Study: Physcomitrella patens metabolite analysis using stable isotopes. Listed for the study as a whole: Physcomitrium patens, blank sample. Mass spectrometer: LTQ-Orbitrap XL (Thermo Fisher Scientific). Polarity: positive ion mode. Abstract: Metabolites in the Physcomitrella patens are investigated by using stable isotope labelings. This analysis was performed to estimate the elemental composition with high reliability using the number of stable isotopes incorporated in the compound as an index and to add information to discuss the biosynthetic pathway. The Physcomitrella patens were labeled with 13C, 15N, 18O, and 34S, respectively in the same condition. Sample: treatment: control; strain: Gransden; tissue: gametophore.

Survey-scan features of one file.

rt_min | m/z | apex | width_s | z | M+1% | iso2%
14.04 | 179.664 | 8.9e4 | 8 | 2 | 19 | -
14.04 | 321.112 | 7.7e4 | 10 | - | - | -
14.04 | 372.150 | 6.3e4 | 10 | 1 | 16 | -
14.04 | 325.304 | 6.3e4 | 19 | - | - | -
14.04 | 351.092 | 5.3e4 | 10 | 1 | 11 | -
14.04 | 179.172 | 4.2e4 | 13 | 2 | 17 | -
14.04 | 369.103 | 3.4e4 | 8 | - | - | -
14.04 | 355.123 | 2.2e4 | 8 | - | - | -
14.04 | 231.050 | 2.0e4 | 10 | - | - | -
14.04 | 241.227 | 2.0e4 | 15 | - | - | -
14.04 | 163.656 | 1.9e4 | 17 | - | - | -
14.06 | 163.147 | 3.8e4 | 8 | - | - | -
14.09 | 635.423 | 5.5e4 | 12 | 1 | 26 | -
14.09 | 622.255 | 3.4e4 | 10 | 1 | 23 | -
14.09 | 605.229 | 3.4e4 | 8 | 1 | 19 | -
14.09 | 323.127 | 2.9e4 | 8 | - | - | -
14.12 | 311.134 | 7.7e4 | 10 | 1 | 14 | -
14.12 | 149.081 | 6.3e4 | 8 | - | - | -
14.18 | 119.070 | 1.9e5 | 5 | - | - | -
14.18 | 101.060 | 1.0e5 | 5 | 1 | 7 | -
14.18 | 325.290 | 3.8e4 | 17 | - | - | -
14.18 | 325.310 | 3.1e4 | 9 | 1 | 18 | -
14.18 | 325.278 | 2.4e4 | 17 | - | - | -
14.21 | 210.160 | 1.0e5 | 11 | 1 | 10 | -
14.21 | 266.223 | 9.8e4 | 11 | 1 | 15 | -
14.21 | 252.207 | 8.2e4 | 11 | 1 | 11 | -
14.21 | 163.155 | 7.1e4 | 11 | 2 | 10 | -
14.21 | 605.412 | 7.0e4 | 9 | 1 | 29 | -
14.21 | 238.228 | 3.5e4 | 9 | - | - | -
14.21 | 163.159 | 3.3e4 | 16 | 2 | 22 | -
14.21 | 163.143 | 2.7e4 | 16 | 2 | 14 | -
14.21 | 163.161 | 2.3e4 | 11 | 2 | 19 | -
14.21 | 163.160 | 2.2e4 | 19 | 2 | 20 | -
14.24 | 281.123 | 1.3e5 | 11 | 1 | 10 | -
14.24 | 578.266 | 7.2e4 | 9 | 1 | 22 | -
14.24 | 561.239 | 5.4e4 | 9 | 1 | 26 | -
14.24 | 303.210 | 3.1e4 | 7 | - | - | -
14.24 | 303.105 | 2.8e4 | 11 | - | - | -
14.24 | 526.149 | 2.5e4 | 17 | 1 | 24 | -
14.24 | 335.042 | 2.3e4 | 9 | - | - | -
